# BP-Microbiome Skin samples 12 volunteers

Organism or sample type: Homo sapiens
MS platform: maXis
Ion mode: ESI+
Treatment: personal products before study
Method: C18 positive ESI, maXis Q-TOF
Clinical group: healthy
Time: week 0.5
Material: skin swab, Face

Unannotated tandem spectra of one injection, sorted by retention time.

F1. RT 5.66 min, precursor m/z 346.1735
ions <- data.frame(masses = c(129.095, 135.118, 144.995, 149.061, 153.096, 163.004, 164.009, 164.999, 177.803, 180.963, 181.014, 189.110, 311.225, 346.172),
  heights = c(707, 621, 1188, 749, 621, 9999, 653, 1146, 953, 707, 1531, 632, 707, 1221))

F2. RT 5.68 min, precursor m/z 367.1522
ions <- data.frame(masses = c(90.059, 101.060, 139.073, 141.148, 166.974, 184.994, 185.178, 217.076, 244.125, 245.148, 273.179, 289.188, 365.240, 367.153),
  heights = c(1192, 970, 1070, 1273, 2101, 1273, 990, 868, 1030, 1050, 929, 970, 1373, 9999))

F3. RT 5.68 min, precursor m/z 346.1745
ions <- data.frame(masses = c(127.111, 144.992, 162.948, 163.003, 163.052, 164.012, 164.996, 181.015, 183.020, 233.089, 239.980, 274.264, 295.172, 346.172),
  heights = c(862, 1647, 892, 9999, 984, 1016, 2215, 2123, 877, 1016, 954, 846, 862, 1415))

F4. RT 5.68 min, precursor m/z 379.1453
ions <- data.frame(masses = c(90.976, 123.049, 149.021, 232.998, 237.027, 253.143, 257.145, 277.179, 293.184, 311.039, 361.258, 361.870, 377.217, 379.146),
  heights = c(5043, 4260, 4348, 4609, 5131, 5478, 9999, 4782, 6171, 4348, 5043, 4348, 5390, 6171))

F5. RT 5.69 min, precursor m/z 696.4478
ions <- data.frame(masses = c(124.079, 149.125, 164.837, 221.140, 241.155, 247.241, 277.225, 323.199, 340.214, 340.265, 341.210, 367.158, 511.335, 663.438),
  heights = c(1243, 1223, 1223, 1301, 1124, 1282, 1420, 1538, 9999, 1243, 2367, 2563, 1183, 1144))

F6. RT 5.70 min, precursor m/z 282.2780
ions <- data.frame(masses = c(151.108, 211.107, 231.904, 252.260, 264.269, 265.142, 282.275),
  heights = c(3437, 3437, 1797, 4531, 4531, 5156, 9999))

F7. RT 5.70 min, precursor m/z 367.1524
ions <- data.frame(masses = c(99.081, 121.099, 166.972, 179.120, 181.049, 201.161, 210.853, 225.068, 245.148, 295.230, 325.928, 365.198, 365.270, 367.150),
  heights = c(2182, 2436, 2081, 2234, 2182, 2639, 2132, 2182, 3095, 1878, 1929, 1827, 2690, 9999))

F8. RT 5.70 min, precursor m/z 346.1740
ions <- data.frame(masses = c(97.103, 127.075, 135.835, 149.101, 149.130, 163.005, 164.005, 166.077, 181.015, 199.024, 223.172, 230.167, 302.218, 328.220),
  heights = c(1594, 1189, 1405, 1378, 1189, 9999, 1189, 1432, 1676, 1487, 1189, 1460, 1297, 1460))

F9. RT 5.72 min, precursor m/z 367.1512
ions <- data.frame(masses = c(89.060, 116.089, 155.079, 166.971, 221.074, 221.157, 232.070, 245.151, 285.182, 299.350, 343.128, 349.238, 367.156),
  heights = c(2942, 3706, 3881, 2176, 3823, 2646, 2176, 3059, 1177, 3000, 1999, 2646, 9999))

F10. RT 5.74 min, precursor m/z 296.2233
ions <- data.frame(masses = c(99.049, 149.059, 151.039, 158.963, 159.116, 163.111, 167.068, 220.930, 223.137, 236.911, 250.222, 257.102, 260.171, 277.185),
  heights = c(3025, 4011, 4382, 2531, 2593, 2098, 9999, 2284, 2221, 3147, 3950, 2654, 3950, 2654))

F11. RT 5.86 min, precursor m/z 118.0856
ions <- data.frame(masses = c(102.051, 118.086),
  heights = c(1500, 9999))

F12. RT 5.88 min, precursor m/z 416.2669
ions <- data.frame(masses = c(111.077, 113.135, 133.088, 151.095, 313.178, 319.286, 320.312, 336.307, 337.309, 355.266, 356.235, 381.161, 402.172, 414.359),
  heights = c(4917, 4751, 4665, 8251, 4665, 9999, 4834, 5414, 4084, 4499, 5497, 5248, 5917, 4333))

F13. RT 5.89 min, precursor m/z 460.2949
ions <- data.frame(masses = c(85.099, 104.982, 149.135, 160.063, 171.066, 187.112, 195.119, 219.072, 254.806, 303.124, 354.186, 363.309, 423.293, 440.332),
  heights = c(2218, 1688, 1854, 1821, 2318, 1655, 3012, 1788, 1655, 1920, 1788, 9999, 1821, 2053))

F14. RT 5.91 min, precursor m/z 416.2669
ions <- data.frame(masses = c(99.118, 109.099, 133.062, 151.096, 154.042, 201.147, 223.101, 259.204, 279.779, 316.136, 319.284, 336.312, 391.185, 400.070),
  heights = c(3015, 2697, 3889, 6430, 2063, 2024, 1983, 2262, 2301, 2459, 9999, 2221, 2420, 2103))

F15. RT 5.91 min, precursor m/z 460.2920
ions <- data.frame(masses = c(133.090, 145.062, 197.124, 253.212, 263.238, 275.081, 297.070, 301.151, 361.303, 363.311, 363.384, 364.320, 380.345, 420.202),
  heights = c(1750, 1583, 1666, 1722, 1666, 1500, 1944, 1694, 1611, 9999, 1944, 2583, 2834, 2138))

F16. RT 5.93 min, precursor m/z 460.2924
ions <- data.frame(masses = c(113.065, 133.086, 167.106, 195.119, 286.853, 303.194, 358.204, 363.310, 364.315, 365.317, 415.150, 416.283, 419.188, 427.319),
  heights = c(1825, 1460, 1582, 3332, 1582, 1313, 1216, 9999, 1460, 1265, 1582, 1362, 1533, 1606))

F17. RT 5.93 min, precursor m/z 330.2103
ions <- data.frame(masses = c(105.033, 117.072, 149.060, 164.077, 165.125, 177.022, 181.161, 217.164, 249.107, 259.172, 279.168, 295.199, 299.061, 310.997),
  heights = c(1604, 2566, 9999, 1283, 2138, 2942, 2353, 2138, 3369, 2888, 2300, 2192, 2138, 2566))

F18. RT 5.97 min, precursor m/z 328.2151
ions <- data.frame(masses = c(76.970, 80.948, 151.105, 155.142, 169.194, 193.128, 199.108, 202.868, 205.122, 231.232, 232.237, 248.260, 310.226, 311.221),
  heights = c(3872, 3410, 2890, 2832, 3410, 5375, 3930, 2658, 3469, 9999, 2946, 3005, 3816, 2773))

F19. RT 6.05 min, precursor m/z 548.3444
ions <- data.frame(masses = c(130.084, 165.130, 177.109, 247.166, 361.836, 413.117, 413.189, 415.185, 439.177, 451.369, 452.361, 468.387, 469.390, 529.337),
  heights = c(4296, 5493, 3733, 3662, 3803, 5141, 5493, 4787, 3872, 9574, 4084, 9999, 9223, 4013))

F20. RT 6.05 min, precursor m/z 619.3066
ions <- data.frame(masses = c(140.071, 232.292, 289.151, 315.186, 333.265, 361.201, 414.195, 448.243, 517.105, 573.251, 591.785, 599.343, 617.286, 619.306),
  heights = c(1460, 1659, 1659, 1559, 1584, 1559, 1758, 1411, 1510, 1584, 1584, 1732, 1559, 9999))

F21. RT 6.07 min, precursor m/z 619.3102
ions <- data.frame(masses = c(99.043, 203.128, 217.158, 243.117, 249.095, 311.246, 354.216, 357.072, 411.281, 417.188, 500.361, 529.264, 577.046, 619.312),
  heights = c(1412, 1457, 1481, 1344, 1207, 1161, 1617, 1185, 1161, 1777, 1321, 1913, 1481, 9999))

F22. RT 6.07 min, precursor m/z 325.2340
ions <- data.frame(masses = c(115.076, 117.054, 119.057, 140.071, 145.098, 151.007, 215.162, 217.882, 227.083, 254.020, 255.174, 262.234, 267.095, 296.286),
  heights = c(7464, 5866, 3334, 5468, 6399, 9999, 5067, 2533, 6130, 4133, 5731, 6399, 5866, 5067))

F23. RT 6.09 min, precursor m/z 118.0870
ions <- data.frame(masses = c(106.396, 118.086),
  heights = c(198, 9999))

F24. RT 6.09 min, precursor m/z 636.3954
ions <- data.frame(masses = c(113.135, 133.086, 135.077, 177.120, 258.251, 288.918, 336.095, 346.240, 373.209, 487.292, 554.427, 556.445, 557.443, 616.356),
  heights = c(2551, 4609, 2469, 2756, 2676, 2469, 2881, 2881, 2551, 2964, 2634, 9999, 5141, 2634))

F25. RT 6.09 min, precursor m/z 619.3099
ions <- data.frame(masses = c(102.071, 155.013, 195.065, 218.916, 227.206, 255.235, 284.116, 370.200, 413.203, 414.193, 439.306, 616.716, 617.501, 619.315),
  heights = c(2086, 2014, 2337, 2051, 2265, 2265, 2086, 2051, 2627, 2158, 2590, 2123, 2123, 9999))

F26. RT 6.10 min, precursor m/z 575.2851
ions <- data.frame(masses = c(135.102, 144.078, 167.109, 172.113, 189.061, 211.139, 227.134, 228.127, 413.712, 447.196, 455.351, 491.377, 555.387, 575.279),
  heights = c(1733, 2167, 1899, 2267, 2066, 2134, 2199, 2066, 2267, 1766, 1833, 1833, 1866, 9999))

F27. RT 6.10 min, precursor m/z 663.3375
ions <- data.frame(masses = c(122.065, 141.088, 146.130, 181.046, 216.143, 239.079, 311.253, 313.217, 417.327, 465.306, 543.430, 544.402, 661.503, 663.334),
  heights = c(1686, 2114, 2086, 1857, 1743, 1857, 1628, 1628, 1658, 1600, 1743, 1658, 1743, 9999))

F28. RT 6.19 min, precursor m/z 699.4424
ions <- data.frame(masses = c(111.077, 137.059, 164.047, 175.146, 177.088, 238.213, 243.169, 415.323, 447.373, 591.360, 598.823, 600.465, 606.432, 699.442),
  heights = c(1870, 2012, 2323, 1728, 1926, 1728, 1699, 2492, 1784, 1813, 1870, 5014, 1813, 9999))

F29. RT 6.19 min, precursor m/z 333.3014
ions <- data.frame(masses = c(85.100, 113.129, 127.145, 149.060, 151.093, 151.121, 152.099, 183.217, 209.053, 291.183, 307.230, 331.185, 331.218, 333.306),
  heights = c(2602, 2397, 2500, 9999, 3061, 3674, 2805, 2092, 2500, 2705, 2245, 2347, 2551, 6889))

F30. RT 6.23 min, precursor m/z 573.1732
ions <- data.frame(masses = c(81.066, 106.040, 133.091, 177.114, 196.093, 243.147, 272.069, 399.240, 435.158, 456.208, 503.222, 509.310, 537.367, 573.174),
  heights = c(520, 478, 536, 704, 486, 553, 478, 503, 553, 704, 520, 545, 964, 9999))

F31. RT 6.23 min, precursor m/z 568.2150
ions <- data.frame(masses = c(97.067, 105.032, 149.060, 149.081, 150.063, 188.098, 193.085, 194.090, 269.178, 341.101, 486.353, 487.360, 488.362, 501.241),
  heights = c(1457, 1423, 9999, 1102, 1152, 1119, 3271, 1593, 1152, 2898, 1102, 4575, 1949, 1406))

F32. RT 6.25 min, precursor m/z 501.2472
ions <- data.frame(masses = c(113.131, 133.085, 135.097, 165.087, 173.079, 179.112, 289.221, 289.272, 353.281, 368.316, 421.355, 452.217, 467.366, 501.246),
  heights = c(2351, 2549, 2829, 2390, 2549, 2470, 2390, 2549, 2590, 2270, 4301, 2710, 2430, 9999))

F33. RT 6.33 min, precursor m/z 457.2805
ions <- data.frame(masses = c(109.062, 111.115, 133.086, 134.087, 164.080, 189.162, 195.122, 206.034, 363.315, 370.181, 372.249, 377.328, 378.334, 437.176),
  heights = c(2661, 2876, 4248, 3047, 2361, 2489, 4377, 2531, 5580, 2790, 2489, 9999, 4421, 2661))

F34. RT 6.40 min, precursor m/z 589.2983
ions <- data.frame(masses = c(115.078, 131.064, 330.733, 380.712, 419.299, 469.353, 509.252, 509.339, 512.417, 519.283, 531.256, 536.999, 586.372, 589.297),
  heights = c(1197, 1096, 2293, 1147, 1079, 1517, 1045, 1551, 1383, 1045, 1079, 1231, 1316, 9999))

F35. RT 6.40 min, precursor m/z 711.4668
ions <- data.frame(masses = c(89.058, 133.085, 177.113, 271.784, 415.268, 482.272, 591.742, 597.445, 614.482, 615.482, 619.446, 622.302, 677.427, 687.648),
  heights = c(1828, 5371, 1857, 1943, 2257, 1800, 2057, 2741, 9999, 6171, 1886, 1971, 1857, 1828))

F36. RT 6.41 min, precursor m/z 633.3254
ions <- data.frame(masses = c(133.085, 144.080, 183.206, 291.237, 309.121, 487.353, 497.344, 498.990, 513.375, 514.378, 529.356, 575.300, 631.409, 633.325),
  heights = c(357, 450, 419, 671, 370, 388, 524, 444, 1004, 690, 413, 493, 444, 9999))

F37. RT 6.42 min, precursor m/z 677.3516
ions <- data.frame(masses = c(110.063, 127.151, 133.086, 171.110, 199.129, 283.118, 288.165, 353.255, 363.192, 557.404, 558.400, 575.409, 675.297, 677.352),
  heights = c(565, 530, 1025, 502, 466, 693, 537, 579, 481, 643, 841, 1060, 495, 9999))

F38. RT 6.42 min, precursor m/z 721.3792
ions <- data.frame(masses = c(145.065, 175.100, 218.117, 226.143, 247.211, 369.718, 418.790, 436.350, 539.184, 591.200, 601.434, 710.453, 713.978, 721.374),
  heights = c(1059, 1975, 1365, 1149, 1131, 1365, 1077, 1059, 1113, 1311, 1490, 1185, 1454, 9999))

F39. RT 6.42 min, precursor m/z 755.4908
ions <- data.frame(masses = c(166.092, 175.104, 177.111, 284.273, 317.708, 432.199, 490.329, 639.916, 641.480, 658.507, 659.513, 660.521, 660.527, 663.452),
  heights = c(2195, 2264, 3972, 2230, 2300, 2264, 2578, 2334, 3134, 9999, 5434, 2751, 3728, 2300))

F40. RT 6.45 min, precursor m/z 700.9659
ions <- data.frame(masses = c(122.072, 133.088, 134.089, 165.092, 177.109, 191.109, 227.200, 247.204, 384.245, 395.230, 453.342, 605.419, 692.442, 700.964),
  heights = c(2278, 5545, 2312, 3606, 2312, 3095, 2348, 2959, 2176, 2755, 2348, 2858, 2720, 9999))

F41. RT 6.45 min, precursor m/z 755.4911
ions <- data.frame(masses = c(102.067, 133.085, 177.115, 221.144, 243.147, 452.297, 464.174, 513.365, 620.701, 658.510, 659.510, 663.457, 703.043, 727.451),
  heights = c(1811, 2678, 2551, 2066, 1582, 1709, 1658, 1479, 1658, 9999, 4948, 1863, 1479, 1786))

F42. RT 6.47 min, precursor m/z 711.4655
ions <- data.frame(masses = c(131.073, 133.085, 215.185, 315.294, 352.228, 371.159, 440.020, 516.319, 597.457, 614.483, 615.476, 616.477, 619.436, 709.422),
  heights = c(2187, 4028, 2396, 4201, 2291, 3471, 2917, 2257, 3159, 9999, 6284, 2917, 3576, 2778))

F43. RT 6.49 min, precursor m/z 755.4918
ions <- data.frame(masses = c(89.056, 124.081, 133.086, 157.004, 177.114, 371.226, 477.767, 641.482, 642.483, 658.511, 659.508, 660.531, 663.461, 752.427),
  heights = c(2138, 3195, 4768, 1881, 2964, 1727, 1753, 3427, 2165, 9999, 3015, 1649, 3015, 1804))

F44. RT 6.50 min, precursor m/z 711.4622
ions <- data.frame(masses = c(112.120, 133.086, 177.112, 223.147, 295.192, 480.483, 597.464, 614.483, 615.555, 658.075, 673.442, 707.448, 708.464, 709.359),
  heights = c(2539, 4128, 2614, 2842, 2500, 2311, 3069, 9999, 2727, 2273, 2424, 5229, 3220, 3371))

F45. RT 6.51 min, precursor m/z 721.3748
ions <- data.frame(masses = c(88.050, 133.086, 159.114, 165.094, 190.137, 193.037, 197.040, 243.116, 276.858, 535.318, 621.436, 641.482, 682.272, 721.376),
  heights = c(1194, 2474, 956, 1126, 1007, 1007, 1041, 956, 1075, 1024, 1775, 1211, 990, 9999))

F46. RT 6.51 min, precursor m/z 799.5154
ions <- data.frame(masses = c(133.088, 134.093, 251.151, 300.034, 314.280, 377.263, 459.053, 503.311, 613.338, 702.535, 703.540, 704.542, 707.488, 794.312),
  heights = c(2566, 2651, 2868, 2522, 2956, 2522, 3174, 2783, 2651, 9999, 7914, 3608, 4609, 2912))

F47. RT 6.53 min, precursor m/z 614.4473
ions <- data.frame(masses = c(133.088, 134.087, 191.176, 211.112, 221.140, 227.127, 227.202, 239.125, 337.240, 389.280, 486.161, 531.382, 595.402, 614.453),
  heights = c(2759, 3188, 2888, 2888, 3491, 2759, 9999, 2844, 3061, 2802, 2844, 3405, 6464, 5000))

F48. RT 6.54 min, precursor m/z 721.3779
ions <- data.frame(masses = c(89.058, 133.089, 173.100, 205.117, 309.198, 356.138, 371.176, 409.184, 437.214, 441.903, 657.393, 715.602, 719.154, 721.379),
  heights = c(1981, 2043, 1765, 1640, 1919, 1640, 1424, 1424, 1485, 1610, 1578, 2414, 1981, 9999))

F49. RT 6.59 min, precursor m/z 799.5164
ions <- data.frame(masses = c(117.096, 133.086, 140.073, 179.003, 283.316, 381.775, 441.251, 541.416, 599.326, 629.169, 702.536, 704.504, 795.473, 796.510),
  heights = c(4880, 6318, 4160, 4079, 5122, 4399, 4399, 4960, 5600, 4240, 9999, 4480, 4240, 4318))

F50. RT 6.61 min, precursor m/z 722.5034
ions <- data.frame(masses = c(89.056, 133.088, 140.074, 147.082, 166.098, 247.976, 248.209, 275.227, 291.233, 449.366, 586.011, 601.448, 720.404, 722.512),
  heights = c(2325, 2590, 2624, 2856, 2724, 1960, 2159, 2026, 4218, 3222, 2392, 2259, 2026, 9999))

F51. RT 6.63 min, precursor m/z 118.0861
ions <- data.frame(masses = c(102.160, 118.086),
  heights = c(655, 9999))

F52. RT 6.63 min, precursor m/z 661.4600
ions <- data.frame(masses = c(83.083, 97.100, 133.088, 167.104, 177.119, 184.075, 235.826, 248.217, 318.257, 373.158, 447.276, 536.340, 584.478, 643.466),
  heights = c(6301, 5899, 6199, 6998, 5399, 5399, 7099, 7498, 5899, 6700, 5699, 5798, 9999, 5899))

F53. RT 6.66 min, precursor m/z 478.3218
ions <- data.frame(masses = c(132.003, 285.145, 295.195, 301.173, 313.181, 329.200, 377.352, 390.197, 405.215, 434.262, 435.265, 448.281, 449.283, 478.321),
  heights = c(710, 756, 636, 903, 562, 719, 599, 1262, 885, 2783, 885, 599, 839, 9999))

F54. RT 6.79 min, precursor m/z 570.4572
ions <- data.frame(masses = c(124.085, 133.083, 221.137, 222.137, 226.963, 265.169, 286.184, 297.156, 319.088, 378.268, 386.247, 553.433, 554.356, 570.458),
  heights = c(1682, 3154, 2042, 1621, 1682, 1832, 1921, 1892, 2312, 1742, 1952, 3784, 1771, 9999))

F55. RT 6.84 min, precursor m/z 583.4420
ions <- data.frame(masses = c(89.059, 132.879, 133.087, 177.111, 219.125, 256.236, 257.246, 265.156, 301.273, 351.244, 401.169, 459.147, 501.373, 557.426),
  heights = c(4607, 6692, 9999, 7215, 7303, 5999, 5388, 5564, 6170, 5129, 5388, 5041, 5647, 5129))

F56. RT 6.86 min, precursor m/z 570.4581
ions <- data.frame(masses = c(89.058, 117.092, 125.095, 125.131, 133.089, 272.279, 283.178, 303.225, 500.768, 538.007, 553.427, 554.439, 555.850, 570.458),
  heights = c(1451, 1820, 1504, 1742, 2849, 1662, 1504, 1504, 1794, 1926, 5039, 1610, 1531, 9999))

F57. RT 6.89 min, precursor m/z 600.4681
ions <- data.frame(masses = c(102.067, 111.119, 133.099, 146.099, 189.102, 199.128, 257.182, 257.246, 286.194, 347.109, 415.282, 581.371, 583.465, 600.475),
  heights = c(3960, 3423, 3423, 5908, 3288, 4631, 4228, 4160, 4563, 4094, 3557, 3354, 4497, 9999))

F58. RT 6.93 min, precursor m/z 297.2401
ions <- data.frame(masses = c(113.091, 123.115, 134.156, 252.921, 276.987, 281.250, 297.238),
  heights = c(463, 1699, 1506, 1621, 232, 1506, 9999))

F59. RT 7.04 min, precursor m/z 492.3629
ions <- data.frame(masses = c(89.060, 117.093, 124.081, 133.085, 159.121, 184.214, 210.112, 243.153, 295.695, 317.715, 384.231, 393.248, 395.222, 483.851),
  heights = c(2430, 2605, 2361, 7465, 2500, 2605, 2361, 2257, 3889, 2361, 4619, 2673, 2257, 9999))

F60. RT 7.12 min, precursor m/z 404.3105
ions <- data.frame(masses = c(89.060, 97.108, 140.066, 161.121, 175.093, 177.109, 217.149, 220.944, 296.184, 296.685, 297.187, 307.177, 396.295, 396.796),
  heights = c(6122, 5893, 6201, 4340, 4340, 4650, 4807, 5117, 9457, 6201, 4340, 9999, 4960, 5039))

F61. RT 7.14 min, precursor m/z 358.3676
ions <- data.frame(masses = c(95.085, 105.034, 114.089, 159.968, 163.073, 201.017, 273.852, 288.923, 301.845, 310.347, 314.287, 340.358, 341.322, 358.371),
  heights = c(2247, 2866, 2135, 2641, 2641, 3315, 2359, 3540, 3820, 2359, 3315, 4663, 2191, 9999))

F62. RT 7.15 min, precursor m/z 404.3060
ions <- data.frame(masses = c(96.922, 123.115, 145.091, 167.067, 171.133, 173.113, 217.142, 269.220, 298.226, 329.043, 342.256, 369.247, 386.884, 388.297),
  heights = c(2270, 3191, 2392, 2331, 3313, 2639, 9999, 2331, 2270, 2575, 2270, 3620, 3130, 3742))

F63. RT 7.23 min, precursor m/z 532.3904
ions <- data.frame(masses = c(142.977, 195.159, 236.134, 276.914, 286.187, 329.202, 379.092, 393.205, 421.267, 434.135, 442.772, 477.056, 529.260, 532.393),
  heights = c(851, 627, 695, 695, 840, 627, 594, 605, 1075, 739, 594, 751, 840, 9999))

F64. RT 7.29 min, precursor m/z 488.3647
ions <- data.frame(masses = c(147.126, 171.097, 177.051, 192.913, 211.130, 217.146, 226.951, 317.215, 339.181, 370.716, 407.320, 450.350, 468.377, 488.367),
  heights = c(3861, 3479, 3922, 3227, 2975, 3291, 3606, 3227, 4301, 3099, 3986, 3039, 3099, 9999))

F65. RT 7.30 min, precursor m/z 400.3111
ions <- data.frame(masses = c(159.099, 169.970, 178.031, 191.081, 195.145, 198.861, 200.950, 215.150, 247.169, 264.961, 281.151, 310.303, 312.300, 400.312),
  heights = c(1164, 1508, 1323, 1217, 2064, 1402, 1164, 1825, 1164, 1217, 1350, 1217, 1217, 9999))

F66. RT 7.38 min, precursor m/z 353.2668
ions <- data.frame(masses = c(141.165, 154.168, 182.088, 202.059, 216.924, 216.962, 226.098, 226.951, 228.015, 267.105, 307.156, 329.195, 332.299, 338.350),
  heights = c(9094, 5454, 5000, 5304, 6063, 9999, 4849, 5608, 6211, 9396, 5454, 6819, 7576, 8639))

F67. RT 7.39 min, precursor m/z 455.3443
ions <- data.frame(masses = c(99.112, 124.077, 144.080, 177.113, 221.136, 232.127, 285.275, 328.261, 340.208, 340.715, 351.202, 374.265, 446.835, 449.819),
  heights = c(4545, 5834, 5986, 8183, 5756, 4772, 4772, 5908, 9999, 5380, 6967, 5151, 4545, 5380))

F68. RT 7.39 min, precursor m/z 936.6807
ions <- data.frame(masses = c(133.084, 135.100, 164.077, 207.120, 280.232, 469.418, 795.831, 799.879, 807.437, 863.902, 894.368, 933.648, 935.173, 936.672),
  heights = c(3623, 4428, 3623, 4362, 3488, 3757, 3891, 3557, 3691, 5302, 5703, 4025, 3423, 9999))

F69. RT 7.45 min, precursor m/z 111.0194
ions <- data.frame(masses = c(87.006, 100.003, 111.022),
  heights = c(8922, 1231, 9999))

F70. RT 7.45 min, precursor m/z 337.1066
ions <- data.frame(masses = c(109.102, 211.128, 234.113, 251.142, 292.194, 293.184, 311.274, 312.187, 319.287, 321.283, 321.307, 332.152, 335.191, 337.104),
  heights = c(3723, 2993, 3796, 4306, 2553, 2993, 2920, 2627, 2920, 3213, 3723, 2263, 2773, 9999))

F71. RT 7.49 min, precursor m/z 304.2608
ions <- data.frame(masses = c(111.116, 113.057, 135.076, 199.164, 241.198, 289.150),
  heights = c(6058, 9999, 7270, 3635, 4544, 1818))

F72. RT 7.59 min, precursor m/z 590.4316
ions <- data.frame(masses = c(127.111, 133.083, 191.142, 211.012, 216.921, 218.951, 279.161, 301.272, 313.216, 322.963, 361.742, 429.809, 461.121, 590.429),
  heights = c(7173, 5252, 6565, 5049, 4847, 7272, 5049, 6363, 5049, 4644, 6665, 5859, 5152, 9999))

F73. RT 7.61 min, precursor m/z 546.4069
ions <- data.frame(masses = c(80.051, 89.058, 90.974, 216.921, 219.213, 253.105, 254.143, 315.190, 405.272, 416.794, 453.249, 525.279, 544.566, 546.409),
  heights = c(7440, 9999, 5611, 7809, 6099, 6587, 6099, 6464, 7440, 6099, 9761, 6952, 5734, 8785))

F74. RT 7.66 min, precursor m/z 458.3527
ions <- data.frame(masses = c(85.026, 138.130, 199.136, 207.071, 281.251, 293.191, 312.288, 349.212, 382.311, 387.130, 393.359, 439.336, 456.400, 458.351),
  heights = c(2770, 3004, 3475, 2676, 2253, 3145, 2347, 2864, 2582, 3241, 2722, 2347, 5352, 9999))

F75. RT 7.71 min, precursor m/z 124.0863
ions <- data.frame(masses = c(91.738, 124.086),
  heights = c(3050, 9999))

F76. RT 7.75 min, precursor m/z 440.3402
ions <- data.frame(masses = c(89.059, 122.065, 177.109, 243.153, 244.125, 265.169, 275.177, 287.180, 317.818, 318.195, 318.699, 431.825, 432.317, 432.818),
  heights = c(4875, 6445, 5288, 5537, 6279, 5122, 4875, 5371, 4958, 6528, 9999, 7026, 8017, 8266))

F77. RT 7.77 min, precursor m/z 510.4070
ions <- data.frame(masses = c(111.115, 133.089, 137.094, 204.053, 283.192, 299.298, 361.262, 419.274, 451.376, 465.670, 493.406, 494.420, 495.422, 503.959),
  heights = c(6951, 7929, 6191, 6737, 9999, 6519, 7497, 7824, 8038, 6082, 8038, 8907, 6082, 9671))

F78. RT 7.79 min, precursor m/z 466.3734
ions <- data.frame(masses = c(82.989, 95.081, 120.992, 133.087, 167.034, 168.032, 177.114, 195.124, 252.871, 421.362, 422.352, 429.319, 449.384, 466.375),
  heights = c(3247, 3767, 3506, 4870, 3310, 4091, 4025, 4091, 3701, 4284, 3247, 3051, 7597, 9999))

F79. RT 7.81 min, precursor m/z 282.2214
ions <- data.frame(masses = c(90.978, 133.083, 134.095, 211.133, 212.143, 217.894, 219.055, 219.205, 221.157, 253.118, 259.896, 282.222),
  heights = c(645, 1044, 952, 1505, 568, 568, 353, 323, 492, 983, 446, 9999))

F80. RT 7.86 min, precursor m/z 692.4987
ions <- data.frame(masses = c(89.060, 131.073, 185.073, 300.300, 309.275, 340.783, 341.183, 497.265, 513.356, 549.350, 592.076, 688.564, 690.501, 692.501),
  heights = c(2943, 1862, 1741, 1711, 4114, 1471, 2493, 1501, 1561, 1682, 1561, 1772, 2792, 9999))

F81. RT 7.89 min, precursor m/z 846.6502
ions <- data.frame(masses = c(115.110, 117.090, 174.163, 191.164, 222.965, 245.185, 247.125, 311.293, 493.292, 591.384, 596.326, 675.054, 718.602, 846.642),
  heights = c(3008, 2461, 2539, 2539, 2500, 2539, 2656, 2383, 2890, 2383, 2422, 2812, 5585, 9999))

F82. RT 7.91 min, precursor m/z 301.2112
ions <- data.frame(masses = c(95.081, 150.827, 187.109, 207.100, 231.148, 240.242, 241.038, 258.254, 267.167, 268.201, 275.259, 285.169, 299.357, 301.215),
  heights = c(1461, 1786, 1655, 1688, 1753, 2240, 1817, 2110, 2273, 1980, 1526, 1266, 1948, 9999))

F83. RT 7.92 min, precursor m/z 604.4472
ions <- data.frame(masses = c(125.146, 133.087, 135.148, 144.079, 221.137, 254.159, 256.965, 342.694, 448.938, 487.876, 550.432, 601.443, 601.938, 604.447),
  heights = c(2645, 2490, 2062, 2996, 3696, 2413, 2101, 2101, 3035, 2141, 2179, 3307, 2530, 9999))

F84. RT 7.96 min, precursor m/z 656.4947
ions <- data.frame(masses = c(89.064, 133.083, 197.225, 203.120, 210.135, 229.218, 297.269, 310.285, 363.214, 434.997, 546.354, 567.705, 650.500, 656.502),
  heights = c(4348, 4348, 4348, 4348, 4348, 4057, 4421, 7319, 4638, 4492, 4204, 4492, 4782, 9999))

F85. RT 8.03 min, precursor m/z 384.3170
ions <- data.frame(masses = c(124.119, 151.132, 166.169, 167.142, 173.993, 211.082, 289.178, 324.251, 327.226, 341.187, 359.138, 359.191, 365.315, 369.203),
  heights = c(7534, 9999, 7534, 6987, 6987, 7263, 6987, 8358, 7949, 7672, 8081, 8766, 6987, 8219))

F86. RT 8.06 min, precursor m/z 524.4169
ions <- data.frame(masses = c(83.087, 133.083, 133.111, 177.114, 239.153, 243.849, 283.179, 421.300, 465.267, 479.401, 480.403, 507.429, 522.344, 524.416),
  heights = c(4111, 7240, 3864, 6811, 4541, 4477, 4785, 3435, 3681, 6625, 3925, 4233, 5029, 9999))

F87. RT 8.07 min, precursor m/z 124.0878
ions <- data.frame(masses = c(124.036, 124.088),
  heights = c(1831, 9999))

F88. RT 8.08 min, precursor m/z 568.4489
ions <- data.frame(masses = c(111.112, 115.984, 133.088, 135.090, 140.066, 219.974, 227.203, 287.173, 317.917, 377.342, 502.741, 517.350, 528.277, 548.666),
  heights = c(5185, 5742, 9999, 8149, 5742, 8520, 5556, 5927, 5278, 6943, 5278, 5463, 5278, 5927))

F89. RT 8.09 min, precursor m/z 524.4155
ions <- data.frame(masses = c(85.103, 89.058, 90.980, 133.085, 140.066, 212.065, 339.310, 354.778, 413.256, 479.401, 507.415, 508.427, 509.404, 524.412),
  heights = c(7628, 6394, 8145, 5981, 5981, 5981, 6188, 9281, 6188, 9999, 8042, 6084, 6497, 8661))

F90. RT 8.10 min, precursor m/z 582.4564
ions <- data.frame(masses = c(87.041, 89.060, 120.987, 123.085, 189.122, 278.253, 315.219, 330.325, 347.254, 469.376, 471.074, 475.356, 515.086, 582.449),
  heights = c(4914, 5000, 4831, 7289, 5336, 4321, 5170, 4914, 5170, 4746, 6269, 5000, 4575, 9999))

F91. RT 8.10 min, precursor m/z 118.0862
ions <- data.frame(masses = c(117.141, 118.085, 118.237),
  heights = c(6342, 9999, 1950))
